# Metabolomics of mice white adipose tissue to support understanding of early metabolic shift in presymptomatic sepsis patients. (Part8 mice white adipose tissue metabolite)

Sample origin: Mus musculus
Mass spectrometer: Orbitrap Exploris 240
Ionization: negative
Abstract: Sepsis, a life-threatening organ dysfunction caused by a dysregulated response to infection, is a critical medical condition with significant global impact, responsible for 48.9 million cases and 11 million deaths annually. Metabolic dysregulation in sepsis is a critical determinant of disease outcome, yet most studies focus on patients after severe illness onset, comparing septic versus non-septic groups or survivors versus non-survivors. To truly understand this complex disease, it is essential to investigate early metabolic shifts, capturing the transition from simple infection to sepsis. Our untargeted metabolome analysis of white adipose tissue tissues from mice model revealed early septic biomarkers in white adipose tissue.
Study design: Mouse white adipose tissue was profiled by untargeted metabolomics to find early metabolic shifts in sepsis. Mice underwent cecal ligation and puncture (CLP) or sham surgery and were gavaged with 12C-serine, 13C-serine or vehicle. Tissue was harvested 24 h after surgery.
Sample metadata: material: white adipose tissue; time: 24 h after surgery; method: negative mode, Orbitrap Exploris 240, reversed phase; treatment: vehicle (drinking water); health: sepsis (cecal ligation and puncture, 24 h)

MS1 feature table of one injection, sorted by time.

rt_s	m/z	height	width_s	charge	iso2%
869	402.867	4.6e4	84	-	-
869	426.829	4.2e4	34	-	-
870	407.879	3.7e4	14	-	-
870	538.826	3.1e4	7	-	-
870	522.777	3.3e4	4	-	-
870	344.864	3.1e4	9	-	-
871	464.803	4.2e4	31	-	-
871	132.923	4.2e4	18	-	-
871	455.138	4.0e4	12	-	-
871	340.203	4.0e4	22	-	-
871	89.941	3.6e4	26	-	-
871	385.164	3.4e4	7	-	-
871	343.893	3.1e4	5	-	-
871	417.849	3.6e4	8	-	-
871	101.981	3.4e4	25	-	-
872	203.074	3.2e4	18	-	-
873	186.934	4.0e4	18	-	-
873	305.870	3.9e4	26	-	-
873	178.904	3.5e4	17	-	-
873	154.974	3.3e4	20	-	-
873	244.884	3.2e4	7	-	-
873	306.908	3.5e4	13	-	-
873	123.911	3.2e4	11	-	-
874	357.922	4.2e4	34	-	-
874	319.890	3.7e4	6	-	-
874	766.696	3.6e4	5	-	-
874	330.826	3.5e4	7	-	-
874	171.947	3.3e4	12	-	-
874	463.891	3.2e4	10	-	-
875	320.833	3.1e4	8	-	-
876	142.929	4.1e4	16	-	-
876	230.905	3.8e4	7	-	-
876	199.851	3.7e4	9	-	-
876	561.866	3.6e4	13	-	-
876	535.807	3.2e4	9	-	-
876	114.949	3.2e4	3	-	-
876	235.827	3.1e4	7	-	-
877	223.901	1.2e5	41	-	-
877	219.951	1.2e5	22	-	-
877	778.712	3.7e4	13	-	-
878	102.934	8.7e4	10	-	-
878	236.920	3.4e4	12	-	-
878	251.915	3.3e4	18	-	-
878	162.934	3.2e4	8	-	-
879	216.870	3.7e4	8	-	-
879	394.818	3.6e4	8	-	-
879	522.776	3.4e4	7	-	-
879	175.959	3.3e4	5	-	-
879	437.814	3.3e4	13	-	-
879	519.778	3.4e4	12	-	-
879	527.808	3.2e4	15	-	-
879	100.953	3.2e4	6	-	-
880	616.768	4.3e4	8	-	-
881	309.857	4.5e4	57	-	-
881	173.876	4.1e4	17	-	-
881	285.853	3.4e4	13	-	-
881	517.779	3.2e4	3	-	-
881	333.864	3.2e4	10	-	-
881	673.742	3.7e4	13	-	-
881	224.909	3.5e4	5	-	-
882	468.816	3.5e4	18	-	-
882	284.878	3.5e4	12	-	-
882	488.808	3.1e4	5	-	-
883	541.823	3.4e4	7	-	-
883	147.942	3.2e4	10	-	-
883	102.934	8.8e4	3	-	-
883	246.908	4.7e4	29	-	-
884	384.874	4.2e4	29	-	-
884	155.897	3.8e4	16	-	-
885	327.906	4.1e4	16	-	-
885	611.717	3.2e4	10	-	-
886	320.834	3.5e4	9	-	-
887	251.938	4.5e4	5	-	-
887	186.888	3.2e4	3	-	-
887	276.896	3.2e4	17	-	-
887	450.843	4.3e4	19	-	-
887	308.863	3.4e4	6	-	-
888	452.923	3.6e4	28	-	-
888	228.897	3.3e4	13	-	-
888	189.889	3.3e4	16	-	-
889	223.901	1.1e5	10	-	-
889	284.878	3.6e4	11	-	-
889	426.829	3.3e4	16	-	-
890	557.871	4.1e4	30	-	-
890	790.695	3.3e4	9	-	-
891	257.920	4.0e4	37	-	-
891	451.808	3.8e4	27	-	-
891	181.977	3.2e4	7	-	-
892	181.907	3.2e4	12	-	-
892	189.940	3.2e4	5	-	-
893	223.901	1.2e5	5	-	-
893	860.677	3.2e4	12	-	-
894	172.894	4.0e4	7	-	-
894	319.890	3.5e4	19	-	-
894	488.778	3.2e4	5	-	-
896	754.076	4.5e4	5	-	-
896	120.908	3.5e4	6	-	-
896	398.887	4.0e4	5	-	-
897	541.824	3.7e4	11	-	-
897	407.879	3.7e4	10	-	-
897	744.048	3.4e4	5	-	-
898	539.825	3.8e4	4	-	-
